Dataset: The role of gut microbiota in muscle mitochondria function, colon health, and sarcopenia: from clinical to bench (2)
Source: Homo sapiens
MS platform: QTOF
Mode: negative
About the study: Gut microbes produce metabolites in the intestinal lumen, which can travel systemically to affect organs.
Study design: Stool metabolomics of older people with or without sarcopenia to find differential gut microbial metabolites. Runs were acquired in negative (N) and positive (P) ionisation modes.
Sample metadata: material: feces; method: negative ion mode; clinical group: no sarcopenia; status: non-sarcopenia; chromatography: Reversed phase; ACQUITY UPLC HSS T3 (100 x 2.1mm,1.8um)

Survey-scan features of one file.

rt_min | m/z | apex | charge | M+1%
7.59 | 487.340 | 3.1e2 | - | -
7.60 | 311.222 | 8.5e2 | - | -
7.60 | 145.865 | 5.3e2 | - | -
7.60 | 195.139 | 4.9e2 | - | -
7.61 | 171.104 | 3.2e2 | - | -
7.63 | 265.180 | 7.0e2 | - | -
7.63 | 499.916 | 3.7e2 | - | -
7.63 | 634.888 | 2.7e2 | - | -
7.64 | 427.249 | 8.5e2 | - | -
7.64 | 721.427 | 4.5e2 | - | -
7.64 | 524.171 | 4.4e2 | - | -
7.64 | 368.199 | 3.6e2 | - | -
7.64 | 471.271 | 9.7e2 | - | -
7.64 | 227.201 | 6.9e2 | - | -
7.64 | 332.222 | 5.9e2 | - | -
7.64 | 552.107 | 5.1e2 | - | -
7.64 | 395.216 | 4.3e2 | - | -
7.64 | 178.834 | 3.8e2 | - | -
7.64 | 132.900 | 3.5e2 | - | -
7.65 | 509.221 | 9.2e2 | - | -
7.65 | 485.256 | 8.8e2 | - | -
7.65 | 801.525 | 6.7e2 | - | -
7.65 | 550.109 | 5.2e2 | - | -
7.65 | 403.224 | 4.9e2 | - | -
7.65 | 425.288 | 3.5e2 | - | -
7.66 | 447.227 | 8.4e2 | - | -
7.66 | 468.272 | 5.1e2 | - | -
7.66 | 571.178 | 5.0e2 | - | -
7.66 | 537.228 | 3.4e2 | - | -
7.68 | 495.329 | 5.1e2 | - | -
7.69 | 487.341 | 9.8e2 | 1 | 38
7.69 | 511.325 | 3.5e2 | - | -
7.71 | 408.092 | 5.5e2 | - | -
7.71 | 472.254 | 3.6e2 | - | -
7.72 | 283.227 | 7.5e2 | - | -
7.72 | 410.089 | 4.2e2 | - | -
7.73 | 119.947 | 4.1e2 | - | -
7.74 | 427.264 | 4.8e2 | - | -
7.74 | 201.025 | 6.6e2 | - | -
7.74 | 472.311 | 5.0e2 | - | -
